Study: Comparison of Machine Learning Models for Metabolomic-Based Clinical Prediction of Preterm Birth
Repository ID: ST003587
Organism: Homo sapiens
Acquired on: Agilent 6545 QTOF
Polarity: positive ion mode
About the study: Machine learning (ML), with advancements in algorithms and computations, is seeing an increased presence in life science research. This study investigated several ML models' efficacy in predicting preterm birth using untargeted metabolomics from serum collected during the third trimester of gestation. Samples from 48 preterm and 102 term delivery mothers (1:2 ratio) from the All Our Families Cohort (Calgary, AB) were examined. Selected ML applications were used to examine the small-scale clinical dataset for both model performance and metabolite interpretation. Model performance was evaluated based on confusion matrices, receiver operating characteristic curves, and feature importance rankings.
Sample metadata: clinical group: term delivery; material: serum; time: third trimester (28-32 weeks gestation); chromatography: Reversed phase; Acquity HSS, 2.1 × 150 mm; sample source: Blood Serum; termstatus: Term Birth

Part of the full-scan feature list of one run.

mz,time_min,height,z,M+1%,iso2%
249.145,6.82,2.0e3,-,-,-
178.122,6.82,1.0e3,-,-,-
210.146,6.82,1.4e3,-,-,-
426.250,6.83,2.5e3,2,46,-
339.176,6.83,1.4e3,1,20,-
217.080,6.83,1.2e3,-,-,-
345.187,6.83,7.8e2,-,-,-
231.098,6.83,6.2e2,-,-,-
277.104,6.83,2.1e3,1,16,-
126.549,6.83,1.3e3,-,-,-
448.263,6.84,2.2e3,2,42,-
292.189,6.84,2.8e3,-,-,-
164.077,6.84,1.4e3,-,-,-
425.212,6.84,1.3e3,-,-,-
155.106,6.84,9.9e2,-,-,-
177.088,6.84,8.6e2,-,-,-
211.596,6.85,1.8e3,2,22,-
515.244,6.85,1.1e3,-,-,-
271.189,6.85,1.2e3,-,-,-
289.200,6.85,7.2e2,-,-,-
219.174,6.86,1.2e3,-,-,-
407.205,6.87,1.2e3,-,-,-
323.146,6.87,8.7e2,-,-,-
492.790,6.87,6.5e2,-,-,-
327.176,6.88,3.6e3,1,15,-
277.140,6.88,1.7e3,1,19,-
470.276,6.88,1.7e3,2,46,-
308.184,6.88,8.7e2,-,-,-
205.120,6.89,1.2e3,-,-,-
389.213,6.89,1.1e3,-,-,-
315.177,6.89,9.9e2,-,-,-
264.158,6.89,6.9e2,-,-,-
337.124,6.90,2.6e3,1,20,-
263.161,6.90,2.0e3,-,-,-
492.289,6.90,1.3e3,-,-,-
369.141,6.90,8.1e2,-,-,-
411.227,6.90,6.7e2,-,-,-
195.138,6.91,1.9e3,-,-,-
473.234,6.91,1.6e3,1,22,-
262.141,6.91,9.4e2,-,-,-
335.181,6.91,6.7e2,-,-,-
301.197,6.92,1.2e3,1,23,-
295.069,6.92,1.2e3,-,-,-
355.172,6.92,1.0e3,-,-,-
215.164,6.92,7.7e2,-,-,-
202.120,6.92,7.6e2,-,-,-
112.036,6.93,2.3e3,-,-,-
203.127,6.93,2.0e3,-,-,-
153.091,6.93,2.0e3,-,-,-
271.151,6.93,1.6e3,-,-,-
230.174,6.93,8.4e2,-,-,-
133.050,6.93,7.2e2,-,-,-
125.096,6.93,4.5e3,1,7,-
443.194,6.93,4.4e3,1,17,-
157.122,6.93,3.7e3,1,11,-
142.056,6.93,2.0e3,-,-,-
282.100,6.93,2.0e3,-,-,-
490.274,6.93,1.6e3,1,31,-
302.044,6.93,1.4e3,-,-,-
298.072,6.93,1.1e3,-,-,-
471.192,6.93,1.0e3,-,-,-
326.051,6.93,7.6e2,-,-,-
242.632,6.93,7.5e2,-,-,-
484.257,6.93,6.7e2,-,-,-
132.549,6.94,4.2e3,-,-,-
288.154,6.94,2.6e3,-,-,-
287.080,6.94,1.4e3,-,-,-
167.065,6.94,9.7e2,-,-,-
465.175,6.94,8.2e2,-,-,-
509.353,6.94,7.7e2,-,-,-
198.185,6.94,3.8e3,1,12,-
135.080,6.94,2.8e3,-,-,-
107.086,6.94,1.9e3,-,-,-
180.174,6.94,1.4e3,-,-,-
162.085,6.94,1.2e3,-,-,-
514.302,6.94,1.1e3,-,-,-
282.138,6.94,9.1e2,-,-,-
439.192,6.95,1.9e3,1,21,-
223.094,6.95,1.2e3,-,-,-
91.054,6.95,9.6e2,-,-,-
433.239,6.95,8.3e2,-,-,-
423.197,6.96,4.2e3,1,19,-
251.161,6.96,4.1e3,1,15,-
158.154,6.96,1.3e3,-,-,-
283.114,6.97,9.2e2,-,-,-
163.039,6.98,1.2e3,-,-,-
359.202,6.98,9.4e2,-,-,-
536.315,6.98,8.6e2,-,-,-
355.207,6.98,8.5e2,-,-,-
217.046,6.98,6.6e2,-,-,-
279.038,6.98,9.8e2,-,-,-
169.086,6.99,6.8e2,-,-,-
557.221,6.99,6.8e2,-,-,-
367.134,6.99,8.5e2,-,-,-
337.161,7.00,4.2e3,1,13,-
324.213,7.00,7.3e2,-,-,-
265.104,7.00,3.2e3,1,13,-
91.007,7.01,6.7e2,-,-,-
237.109,7.01,3.1e3,-,-,-
253.141,7.02,1.4e3,-,-,-
209.151,7.02,8.2e2,-,-,-
295.114,7.03,1.5e3,-,-,-
128.951,7.03,1.6e3,-,-,-
186.148,7.04,3.6e3,1,10,-
483.255,7.05,2.4e3,1,22,-
173.165,7.05,1.2e3,-,-,-
283.151,7.05,9.8e2,-,-,-
337.197,7.05,8.3e2,-,-,-
579.370,7.06,3.5e3,1,28,-
448.294,7.06,2.9e3,-,-,-
119.085,7.06,1.5e3,-,-,-
186.956,7.06,9.3e2,-,-,-
237.164,7.06,8.9e2,-,-,-
160.956,7.06,6.4e2,-,-,-
89.507,7.06,2.7e3,-,-,-
233.114,7.06,2.0e3,-,-,-
292.151,7.07,4.2e3,-,-,-
292.189,7.07,1.1e3,-,-,-
236.065,7.08,1.1e3,-,-,-
151.075,7.08,9.2e2,-,-,-
254.172,7.08,6.5e2,-,-,-
421.182,7.08,4.4e3,1,19,-
221.114,7.08,2.3e3,-,-,-
189.022,7.08,1.9e3,-,-,-
535.343,7.08,1.9e3,1,27,-
223.130,7.08,1.2e3,-,-,-
246.021,7.08,6.6e2,-,-,-
230.048,7.09,1.8e3,-,-,-
235.027,7.09,1.2e3,-,-,-
291.018,7.09,8.3e2,-,-,-
276.053,7.09,6.6e2,-,-,-
263.023,7.09,6.2e2,-,-,-
133.064,7.09,1.8e3,-,-,-
191.163,7.09,8.2e2,-,-,-
291.119,7.09,7.0e2,-,-,-
70.991,7.09,6.5e2,-,-,-
279.156,7.10,4.0e3,1,15,-
214.180,7.10,7.9e2,-,-,-
253.104,7.10,2.0e3,1,14,-
274.237,7.10,1.2e3,-,-,-
591.182,7.10,1.1e3,-,-,-
593.180,7.10,7.0e2,-,-,-
623.395,7.11,3.0e3,1,28,-
491.316,7.11,2.7e3,1,19,-
667.422,7.11,2.7e3,1,29,-
285.130,7.11,2.2e3,1,16,-
107.967,7.11,9.2e2,-,-,-
211.094,7.11,8.4e2,-,-,-
461.270,7.11,1.6e3,-,-,-
142.976,7.11,1.2e3,-,-,-
101.950,7.12,1.5e3,-,-,-
490.297,7.12,2.8e3,-,-,-
711.448,7.12,1.8e3,1,33,-
367.218,7.12,1.8e3,-,-,-
84.960,7.13,1.9e3,-,-,-
327.176,7.13,1.5e3,-,-,-
407.202,7.13,1.2e3,1,27,-
389.232,7.14,2.7e3,2,38,-
158.962,7.14,3.9e3,-,-,-
755.474,7.14,1.3e3,-,-,-
147.030,7.14,1.0e3,-,-,-
367.720,7.14,7.1e2,-,-,-
455.772,7.15,1.1e3,-,-,-
121.528,7.16,8.9e2,-,-,-
163.075,7.16,4.6e3,1,10,-
411.244,7.16,2.6e3,2,42,-
117.069,7.16,1.2e3,-,-,-
142.041,7.16,1.1e3,-,-,-
282.148,7.16,6.5e2,-,-,-
219.173,7.16,6.4e2,-,-,-
433.258,7.17,2.8e3,2,46,-
209.114,7.17,2.8e3,1,11,-
205.120,7.17,2.0e3,-,-,-
145.065,7.17,1.8e3,-,-,-
537.301,7.17,1.3e3,1,26,-
238.103,7.17,8.2e2,-,-,-
382.143,7.18,2.6e3,1,17,-
381.187,7.18,2.3e3,1,19,-
295.069,7.18,1.3e3,-,-,-
286.957,7.18,1.0e3,-,-,-
284.959,7.18,9.5e2,-,-,-
292.211,7.18,9.2e2,-,-,-
799.500,7.18,7.7e2,-,-,-
369.122,7.18,7.0e2,-,-,-
422.266,7.18,6.2e2,-,-,-
320.182,7.19,4.3e3,1,16,-
359.136,7.19,3.1e3,1,15,-
477.284,7.19,2.0e3,-,-,-
158.153,7.19,2.0e3,-,-,-
609.290,7.19,1.1e3,1,32,-
615.307,7.19,1.1e3,1,29,-
398.108,7.19,1.1e3,-,-,-
279.119,7.19,8.5e2,-,-,-
209.048,7.19,8.2e2,-,-,-
203.093,7.19,8.1e2,-,-,-
404.125,7.19,7.9e2,-,-,-
107.085,7.19,6.9e2,-,-,-
239.163,7.19,2.7e3,1,14,-
455.271,7.19,2.6e3,-,-,-
301.197,7.19,2.6e3,1,15,-
